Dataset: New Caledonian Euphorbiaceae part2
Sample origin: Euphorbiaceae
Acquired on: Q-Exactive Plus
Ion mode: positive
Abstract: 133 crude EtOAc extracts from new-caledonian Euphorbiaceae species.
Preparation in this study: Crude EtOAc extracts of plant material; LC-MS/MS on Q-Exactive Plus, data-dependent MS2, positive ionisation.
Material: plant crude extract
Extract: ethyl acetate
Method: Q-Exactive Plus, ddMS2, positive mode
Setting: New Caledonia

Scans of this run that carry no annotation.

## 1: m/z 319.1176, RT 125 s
114.0915 <0.28> 149.0597 <0.58> 151.0389 <0.81> 177.0545 <1.00>
181.0641 <0.04> 213.0912 <0.11> 241.0862 <0.12> 273.1098 <0.04>

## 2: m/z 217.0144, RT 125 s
61.0113 <0.12> 83.0496 <0.04> 111.0442 <0.13> 139.0001 <0.07>
155.0700 <0.20> 157.0108 <1.00> 173.0808 <0.08>

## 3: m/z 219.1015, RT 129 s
129.0699 <0.16> 131.0855 <0.31> 132.0888 <0.07> 141.0698 <0.21>
142.0731 <0.04> 157.0647 <0.20> 158.0721 <0.10> 159.0804 <0.29>
160.0835 <0.07> 169.0645 <0.16> 170.0712 <0.08> 174.0674 <0.53>
175.0733 <0.18> 186.0675 <0.14> 189.0908 <1.00> 190.0942 <0.26>
191.1072 <0.06> 201.0908 <0.41> 202.0941 <0.10> 219.1013 <0.37>

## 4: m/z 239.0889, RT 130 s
55.9351 <0.05> 58.9880 <0.05> 61.0112 <0.06> 62.0190 <0.06>
89.0599 <0.18> 102.9714 <0.05> 179.9546 <0.06> 211.0748 <0.05>
239.0885 <1.00>

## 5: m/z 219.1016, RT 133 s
129.0700 <0.13> 131.0856 <0.27> 141.0700 <0.16> 157.0648 <0.18>
158.0726 <0.07> 159.0805 <0.25> 169.0646 <0.13> 170.0726 <0.07>
174.0676 <0.50> 175.0750 <0.11> 186.0676 <0.11> 189.0910 <1.00>
190.0945 <0.06> 191.1067 <0.06> 201.0910 <0.37> 219.1016 <0.36>

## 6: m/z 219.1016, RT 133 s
129.0701 <0.16> 131.0856 <0.31> 132.0889 <0.05> 134.9560 <0.05>
141.0699 <0.19> 142.0729 <0.04> 157.0648 <0.21> 158.0721 <0.09>
159.0805 <0.28> 160.0837 <0.06> 169.0646 <0.15> 170.0718 <0.08>
174.0676 <0.51> 175.0731 <0.18> 186.0676 <0.13> 189.0910 <1.00>
190.0944 <0.26> 191.1074 <0.07> 192.9620 <0.06> 201.0910 <0.41>
202.0943 <0.12> 219.1015 <0.40>

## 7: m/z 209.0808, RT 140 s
55.0185 <0.85> 79.0547 <0.26> 81.0704 <1.00> 93.0337 <0.19>
93.0702 <0.12> 103.0546 <0.18> 106.0416 <0.28> 121.0649 <0.65>
125.0598 <0.16> 131.0493 <0.19> 145.0282 <0.36> 145.0680 <0.52>
149.0595 <0.87> 153.0546 <0.17> 177.0545 <0.55> 181.0856 <0.14>
185.9280 <0.39> 185.9651 <0.18> 186.9267 <0.26> 191.0702 <0.39>
203.9382 <0.77> 209.0812 <0.21>

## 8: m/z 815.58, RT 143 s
814.5782 <1.00> 815.5816 <0.92>

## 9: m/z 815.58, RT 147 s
814.5768 <1.00> 815.5801 <0.93>

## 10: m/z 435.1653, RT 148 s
63.9634 <0.13> 107.0494 <0.21> 114.0914 <0.17> 157.0649 <0.15>
161.0596 <0.18> 163.0753 <0.11> 167.0702 <0.86> 173.0596 <0.12>
175.0754 <0.10> 181.0495 <0.65> 181.0856 <0.39> 189.0547 <0.12>
189.0907 <0.27> 201.0546 <0.16> 205.0859 <0.20> 218.0571 <0.12>
221.0802 <0.15> 233.0806 <1.00> 285.1122 <0.10> 346.1408 <0.11>
360.1570 <0.23> 417.1541 <0.19>

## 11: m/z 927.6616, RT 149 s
64.5052 <0.02> 927.6616 <1.00>

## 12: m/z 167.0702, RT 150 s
121.0650 <0.14> 125.0598 <0.11> 149.0597 <1.00> 157.0110 <0.04>
167.0702 <0.84>

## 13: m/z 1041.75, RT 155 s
1040.7454 <0.86> 1041.7477 <1.00>

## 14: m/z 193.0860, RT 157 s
147.0803 <0.27> 175.0753 <1.00> 176.0786 <0.07> 193.0859 <0.15>

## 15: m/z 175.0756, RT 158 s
91.0547 <0.69> 107.0494 <0.09> 115.0545 <0.11> 117.0701 <0.19>
119.0858 <0.12> 129.0702 <0.05> 132.0570 <0.23> 135.0803 <0.06>
147.0805 <1.00> 148.0840 <0.06> 160.0519 <0.18> 175.0754 <0.83>

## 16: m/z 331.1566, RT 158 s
91.0557 <0.14> 119.0508 <0.22> 129.0717 <0.13> 137.0614 <0.92>
149.0616 <0.17> 151.0772 <1.00> 157.0667 <0.20> 161.0616 <0.14>
163.0773 <0.27> 165.0930 <0.08> 189.0934 <0.27> 195.0829 <0.28>
221.0628 <0.15> 221.0979 <0.14> 223.0779 <0.18> 225.0934 <0.13>
227.1093 <0.60> 253.0889 <0.27> 253.1254 <0.28> 255.1044 <0.34>
267.1048 <0.12> 285.1153 <0.23>

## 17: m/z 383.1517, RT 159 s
96.0821 <0.05> 114.0926 <1.00> 115.0958 <0.04> 209.1664 <0.11>
227.1769 <0.04> 263.1097 <0.05> 322.2525 <0.06> 383.1499 <0.11>

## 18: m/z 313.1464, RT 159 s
63.9181 <0.07> 91.0555 <0.11> 95.0503 <0.06> 114.0927 <0.09>
119.0505 <0.18> 129.0712 <0.09> 137.0611 <0.50> 151.0415 <0.04>
151.0768 <1.00> 152.0801 <0.04> 157.0662 <0.15> 174.0691 <0.08>
175.0771 <0.06> 189.0928 <0.61> 221.0978 <0.09> 249.0930 <0.07>
253.1245 <0.16>

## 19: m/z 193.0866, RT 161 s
63.9911 <0.04> 63.9946 <0.19> 91.0547 <0.06> 105.0702 <0.13>
107.9604 <0.05> 133.0648 <0.14> 133.1017 <0.06> 135.0444 <0.06>
147.0803 <0.31> 161.0597 <0.13> 175.0753 <1.00> 188.9251 <0.08>
193.0864 <0.20>

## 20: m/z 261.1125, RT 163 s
114.0916 <0.06> 131.0859 <0.06> 141.0702 <0.10> 157.0645 <0.06>
159.0806 <0.07> 169.0647 <0.08> 170.0722 <0.06> 174.0677 <0.06>
186.0678 <0.17> 187.0749 <0.05> 189.0909 <0.44> 192.9619 <0.06>
201.0910 <1.00> 202.0939 <0.06> 219.1017 <0.61> 261.1112 <0.08>

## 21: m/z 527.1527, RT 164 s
176.0440 <0.08> 217.0468 <0.25> 219.0623 <0.08> 231.0626 <0.28>
248.0654 <0.07> 302.0757 <1.00> 303.0780 <0.07>

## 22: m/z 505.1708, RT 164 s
137.0598 <0.16> 153.0544 <0.15> 155.0702 <0.08> 161.0598 <0.06>
165.0544 <0.20> 175.0759 <0.07> 179.0702 <0.06> 180.0779 <0.22>
181.0493 <0.68> 191.0706 <0.08> 193.0493 <0.07> 205.0857 <0.06>
207.0653 <0.17> 208.0728 <0.65> 221.0807 <0.06> 226.0827 <0.08>
233.0802 <0.08> 236.0682 <0.13> 247.0593 <0.14> 251.0911 <1.00>
252.0941 <0.07> 279.0859 <0.44>

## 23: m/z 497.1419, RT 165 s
114.0914 <0.23> 137.0596 <0.23> 177.0541 <0.12> 187.0362 <0.14>
201.0517 <0.36> 218.0550 <0.04> 302.0753 <1.00> 303.0786 <0.09>
315.0839 <0.08>

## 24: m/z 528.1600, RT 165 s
114.0913 <0.22> 217.0469 <0.22> 219.0627 <0.09> 231.0621 <0.33>
232.0655 <0.04> 302.0758 <1.00> 303.0793 <0.26>

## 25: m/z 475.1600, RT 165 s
114.0918 <0.13> 151.0388 <0.67> 153.0543 <0.09> 175.0752 <0.09>
178.0621 <0.28> 196.0731 <0.07> 221.0803 <0.06> 233.0805 <0.13>
236.0676 <0.14> 247.0601 <0.20> 251.0911 <1.00> 252.0940 <0.10>
279.0857 <0.49>

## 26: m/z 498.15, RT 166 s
114.0915 <0.21> 137.0594 <0.15> 177.0537 <0.04> 187.0362 <0.19>
201.0518 <0.30> 218.0544 <0.07> 302.0752 <1.00> 303.0780 <0.27>

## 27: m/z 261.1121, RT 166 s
131.0853 <0.07> 141.0696 <0.12> 157.0647 <0.05> 159.0802 <0.10>
169.0646 <0.08> 170.0723 <0.05> 174.0676 <0.07> 175.0750 <0.05>
186.0672 <0.15> 189.0908 <0.45> 191.1062 <0.05> 201.0907 <1.00>
202.0936 <0.06> 219.1012 <0.59> 220.1041 <0.05> 261.1104 <0.08>

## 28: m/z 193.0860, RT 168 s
147.0803 <0.63> 175.0752 <1.00> 176.0785 <0.07> 193.0857 <0.30>

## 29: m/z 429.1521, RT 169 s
64.9222 <0.04> 64.9258 <0.11> 114.0913 <0.25> 205.0469 <0.61>
234.0858 <1.00>

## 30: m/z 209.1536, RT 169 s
69.0341 <0.07> 81.0339 <0.09> 95.0493 <0.05> 95.0858 <0.05>
107.0857 <0.08> 109.0650 <0.08> 121.1012 <0.11> 123.0804 <0.08>
123.1166 <0.06> 149.0958 <0.08> 149.1321 <0.06> 151.1115 <0.05>
165.1272 <1.00> 166.1304 <0.08> 185.9275 <0.05> 203.9380 <0.12>
209.1533 <0.15>

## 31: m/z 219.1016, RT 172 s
129.0698 <0.14> 131.0855 <0.31> 134.9562 <0.09> 141.0695 <0.17>
150.9510 <0.08> 157.0108 <0.08> 157.0647 <0.18> 158.0725 <0.07>
159.0065 <0.14> 159.0802 <0.31> 169.0645 <0.13> 170.0718 <0.05>
174.0673 <0.46> 175.0751 <0.13> 186.0671 <0.12> 187.0382 <0.06>
189.0908 <1.00> 190.0941 <0.08> 191.1068 <0.07> 192.9616 <0.06>
201.0907 <0.38> 219.1012 <0.38>

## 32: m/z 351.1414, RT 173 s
189.0520 <0.07> 261.0723 <0.07> 276.0964 <1.00> 277.1010 <0.07>
291.0099 <0.10> 351.1409 <0.32>

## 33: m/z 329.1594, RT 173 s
65.9897 <0.07> 65.9927 <0.05> 107.0493 <0.39> 135.0801 <0.31>
163.0750 <0.76> 167.0701 <1.00> 193.0861 <0.07> 195.1014 <0.29>
207.9822 <0.07>

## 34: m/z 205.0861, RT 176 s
84.9602 <0.10> 115.0545 <0.11> 117.0700 <0.44> 145.0647 <1.00>
146.0681 <0.06> 155.0602 <0.19> 161.0599 <0.07> 173.0596 <0.59>
174.0630 <0.06> 190.0622 <0.15> 205.0860 <0.07>

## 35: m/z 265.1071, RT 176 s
61.0113 <0.04> 64.0715 <0.38> 117.0701 <0.16> 142.9507 <0.12>
145.0648 <0.60> 150.9508 <0.06> 159.0798 <0.06> 173.0597 <1.00>
174.0628 <0.05> 175.0751 <0.05> 187.0752 <0.09> 190.0621 <0.35>
203.0704 <0.11> 205.0857 <0.36> 217.0858 <0.50>

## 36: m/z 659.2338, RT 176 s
147.0805 <0.04> 167.0700 <0.28> 175.0750 <0.24> 181.0493 <1.00>
195.0647 <0.14> 203.0701 <0.18> 207.1022 <0.04> 235.0965 <0.66>

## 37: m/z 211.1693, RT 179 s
69.0704 <0.17> 81.0703 <0.16> 83.0496 <0.14> 83.0861 <0.10>
93.0702 <0.09> 95.0859 <0.33> 107.0856 <0.24> 109.0649 <0.16>
109.1014 <1.00> 119.0856 <0.19> 121.1012 <0.11> 123.0805 <0.15>
123.1169 <0.12> 133.1012 <0.18> 135.1167 <0.65> 137.0960 <0.16>
151.1115 <0.10> 151.1478 <0.16> 154.0623 <0.28> 175.1476 <0.14>
179.0699 <0.08> 193.1584 <0.12>

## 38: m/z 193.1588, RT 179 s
69.0704 <0.21> 81.0703 <0.22> 83.0495 <0.39> 95.0859 <0.44>
105.0703 <0.24> 107.0857 <0.35> 109.0648 <0.19> 109.1013 <0.81>
119.0856 <0.34> 121.1012 <0.31> 123.0804 <0.33> 123.1167 <0.14>
133.0649 <0.21> 133.1011 <0.37> 135.0441 <0.16> 135.1168 <0.73>
137.0962 <0.34> 149.1327 <0.17> 151.1115 <0.15> 161.0595 <0.17>
175.1480 <0.46> 193.1585 <1.00>

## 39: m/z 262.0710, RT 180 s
201.0418 <0.05> 201.0906 <0.04> 203.0336 <0.10> 229.0367 <0.06>
244.0601 <1.00> 245.0635 <0.07> 262.0706 <0.39>

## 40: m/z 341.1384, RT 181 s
114.0915 <0.15> 137.0596 <1.00> 151.0755 <0.11> 175.0753 <0.24>
177.0546 <0.11> 187.0751 <0.27> 189.0903 <0.24> 211.0749 <0.12>
217.0857 <0.12> 231.0809 <0.13> 239.0694 <0.27> 256.0716 <0.13>
259.0739 <0.12> 263.1064 <0.31> 270.0882 <0.32> 271.0961 <0.40>
276.0776 <0.16> 279.1012 <0.13> 283.0951 <0.17> 291.1013 <0.75>
292.1067 <0.11> 308.1043 <0.15>

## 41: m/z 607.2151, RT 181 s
201.0527 <0.05> 363.1190 <0.09> 365.1361 <0.06> 367.1137 <0.07>
379.1147 <0.18> 381.1310 <0.12> 382.1379 <0.31> 383.1470 <0.10>
394.1381 <0.34> 395.1431 <0.06> 397.1252 <0.42> 411.1403 <0.09>
412.1488 <1.00> 413.1533 <0.12>

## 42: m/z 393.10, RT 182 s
137.0231 <0.06> 149.0232 <0.32> 150.0264 <0.16> 189.0546 <0.09>
190.0620 <0.17> 201.0545 <0.11> 329.0794 <0.06> 333.0756 <0.06>
347.0922 <0.08> 357.0745 <0.22> 360.0624 <1.00> 361.0659 <0.12>
374.0778 <0.10> 375.0853 <0.57> 378.0724 <0.09>

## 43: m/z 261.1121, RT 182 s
63.9269 <0.08> 131.0857 <0.06> 141.0697 <0.09> 157.0646 <0.06>
159.0803 <0.11> 169.0647 <0.11> 170.0724 <0.06> 174.0674 <0.09>
175.0751 <0.05> 186.0673 <0.16> 189.0908 <0.49> 201.0908 <1.00>
202.0944 <0.06> 219.1013 <0.63> 220.1047 <0.04> 244.0602 <0.07>
261.1095 <0.10>

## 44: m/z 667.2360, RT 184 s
205.0471 <0.26> 425.1187 <0.32> 440.1433 <1.00> 441.1469 <0.07>
667.2329 <0.14>

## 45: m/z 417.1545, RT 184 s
114.0914 <0.11> 167.0701 <1.00> 173.0593 <0.22> 181.0493 <0.49>
191.0699 <0.21>

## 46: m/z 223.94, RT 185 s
55.9349 <0.10> 61.0111 <0.09> 62.0191 <1.00> 65.0614 <0.14>
71.9299 <0.16> 72.9377 <0.08> 90.9480 <0.10> 93.0701 <0.13>
105.9172 <0.07> 118.9247 <0.09> 121.0644 <0.07> 134.9559 <0.09>
137.0116 <0.09> 155.9745 <0.24> 156.9822 <0.08> 165.0064 <0.30>
165.0546 <0.16> 177.9560 <0.13>

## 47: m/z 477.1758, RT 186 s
107.0491 <0.13> 167.0699 <0.66> 181.0490 <0.41> 205.0855 <0.04>
233.0803 <1.00> 234.0844 <0.04> 245.0804 <0.95> 246.0842 <0.04>
307.0948 <0.08> 331.0793 <0.04> 339.1229 <0.05> 367.1160 <0.05>

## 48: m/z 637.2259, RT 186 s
395.1083 <0.07> 410.1309 <0.44> 425.1213 <0.27> 440.1425 <1.00>
441.1469 <0.06> 620.3835 <0.13> 637.2244 <0.14>

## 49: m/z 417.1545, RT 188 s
114.0916 <0.09> 131.0489 <0.11> 163.0750 <0.08> 167.0701 <1.00>
173.0596 <0.18> 181.0493 <0.57> 191.0697 <0.35>

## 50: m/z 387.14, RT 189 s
64.0097 <0.08> 114.0916 <0.06> 131.0491 <0.08> 137.0596 <1.00>
151.0389 <0.16> 163.0751 <0.07> 167.0700 <0.12> 173.0592 <0.06>
181.0493 <0.27> 191.0700 <0.24>

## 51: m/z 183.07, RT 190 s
113.9639 <0.14> 132.9585 <0.06> 151.0388 <1.00> 155.9745 <0.12>
169.0494 <0.06>

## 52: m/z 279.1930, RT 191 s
61.0112 <0.22> 62.0191 <0.07> 71.0862 <0.04> 149.0233 <0.86>
219.0608 <0.06> 279.1924 <1.00>

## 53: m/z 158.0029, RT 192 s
55.9351 <0.21> 74.9381 <0.04> 78.9975 <0.21> 90.9481 <0.04>
97.0079 <0.31> 106.9922 <1.00> 107.9506 <0.04> 115.9642 <0.11>
117.9596 <0.04> 125.0026 <1.00> 128.9508 <0.25> 135.9453 <0.13>
146.9612 <0.07> 153.9558 <0.04>

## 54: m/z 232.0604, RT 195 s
214.0497 <1.00> 215.0530 <0.27> 232.0602 <0.30>

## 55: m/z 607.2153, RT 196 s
395.1097 <0.22> 410.1329 <1.00> 411.1375 <0.11> 607.2162 <0.12>

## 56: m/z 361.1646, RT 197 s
91.0544 <0.08> 103.0546 <0.05> 107.0494 <0.23> 114.0916 <0.07>
119.0492 <0.11> 133.0648 <0.07> 135.0804 <0.09> 137.0596 <0.16>
147.0439 <0.50> 149.0597 <0.07> 151.0388 <0.11> 151.0753 <1.00>
163.0752 <0.98> 164.0789 <0.06> 165.0911 <0.07> 179.0705 <0.15>
180.0779 <0.47> 181.0847 <0.05> 182.0936 <0.07> 191.0702 <0.05>
191.1068 <0.08> 209.1170 <0.11>

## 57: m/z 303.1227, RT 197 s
147.0440 <1.00> 148.0473 <0.06> 151.0390 <0.08> 151.0752 <0.31>
179.0700 <0.12>

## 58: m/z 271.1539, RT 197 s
57.0705 <0.13> 68.9975 <0.06> 81.0702 <0.04> 85.1016 <0.21>
95.0859 <0.04> 113.0959 <0.07> 125.0596 <0.04> 141.0545 <0.75>
153.0546 <0.08> 165.0544 <0.09> 179.0700 <0.05> 235.1324 <0.11>
271.1536 <1.00>

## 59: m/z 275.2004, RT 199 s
55.0549 <0.21> 67.0547 <0.24> 69.0703 <0.17> 79.0545 <0.19>
81.0704 <0.31> 91.0546 <0.36> 93.0702 <0.34> 95.0857 <0.24>
105.0701 <0.77> 107.0858 <0.34> 109.1013 <0.20> 117.0698 <0.14>
119.0856 <0.61> 121.1010 <0.23> 131.0856 <0.28> 133.1012 <1.00>
145.1013 <0.33> 147.1167 <0.59> 149.0961 <0.17> 159.1169 <0.21>
161.1322 <0.22> 275.2002 <0.83>

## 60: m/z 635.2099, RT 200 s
63.8909 <0.58> 114.0912 <0.05> 217.0472 <0.05> 231.0617 <0.06>
395.1108 <0.33> 410.1327 <1.00> 411.1331 <0.11> 425.1179 <0.05>
440.1416 <0.20>
